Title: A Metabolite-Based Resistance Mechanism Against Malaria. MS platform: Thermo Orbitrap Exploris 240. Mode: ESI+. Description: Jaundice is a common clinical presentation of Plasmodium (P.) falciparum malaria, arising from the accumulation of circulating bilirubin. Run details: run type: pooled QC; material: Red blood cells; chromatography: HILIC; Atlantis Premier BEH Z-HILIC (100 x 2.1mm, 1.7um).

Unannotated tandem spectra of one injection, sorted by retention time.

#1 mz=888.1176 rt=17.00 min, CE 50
{110.071, 999}; {129.103, 327}; {93.613, 212}; {126.265, 189}

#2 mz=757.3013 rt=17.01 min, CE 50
{654.358, 999}; {757.302, 749}; {538.222, 402}; {637.345, 389}
{621.349, 359}; {655.358, 338}; {466.274, 330}; {726.375, 278}
{492.802, 269}

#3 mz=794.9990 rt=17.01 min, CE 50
{566.069, 999}; {86.096, 899}; {454.224, 797}; {101.093, 748}
{110.072, 740}; {461.030, 667}

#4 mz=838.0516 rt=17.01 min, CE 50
{110.072, 999}; {303.702, 482}; {207.279, 447}; {629.784, 391}
{91.782, 379}

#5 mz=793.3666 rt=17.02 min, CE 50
{84.080, 999}; {187.705, 935}; {106.087, 882}; {141.843, 871}

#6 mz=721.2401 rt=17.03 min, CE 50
{718.375, 999}; {706.147, 681}

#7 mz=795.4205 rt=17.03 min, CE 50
{110.071, 999}; {86.097, 645}; {418.319, 566}; {266.330, 562}
{376.926, 527}; {108.069, 526}; {268.901, 507}

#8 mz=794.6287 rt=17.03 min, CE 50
{110.071, 999}; {84.081, 683}; {440.020, 587}; {107.074, 584}
{310.196, 568}

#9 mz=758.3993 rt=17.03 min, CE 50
{639.456, 999}

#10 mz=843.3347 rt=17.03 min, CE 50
{654.365, 999}; {767.431, 975}; {838.781, 946}; {841.117, 878}
{656.364, 833}; {402.169, 642}; {650.345, 545}; {553.308, 510}

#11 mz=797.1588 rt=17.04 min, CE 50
{767.440, 999}; {654.357, 939}; {553.309, 529}; {768.447, 400}
{467.190, 369}; {538.231, 343}; {524.248, 328}; {693.386, 283}
{637.321, 278}; {772.924, 273}; {773.432, 265}; {655.360, 255}
{775.442, 247}; {772.425, 239}

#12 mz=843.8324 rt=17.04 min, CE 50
{654.363, 999}; {767.448, 817}; {627.318, 465}; {839.669, 458}
{773.442, 437}; {715.321, 430}; {610.332, 396}; {493.214, 384}
{714.351, 376}; {637.325, 358}; {531.703, 346}; {510.299, 339}
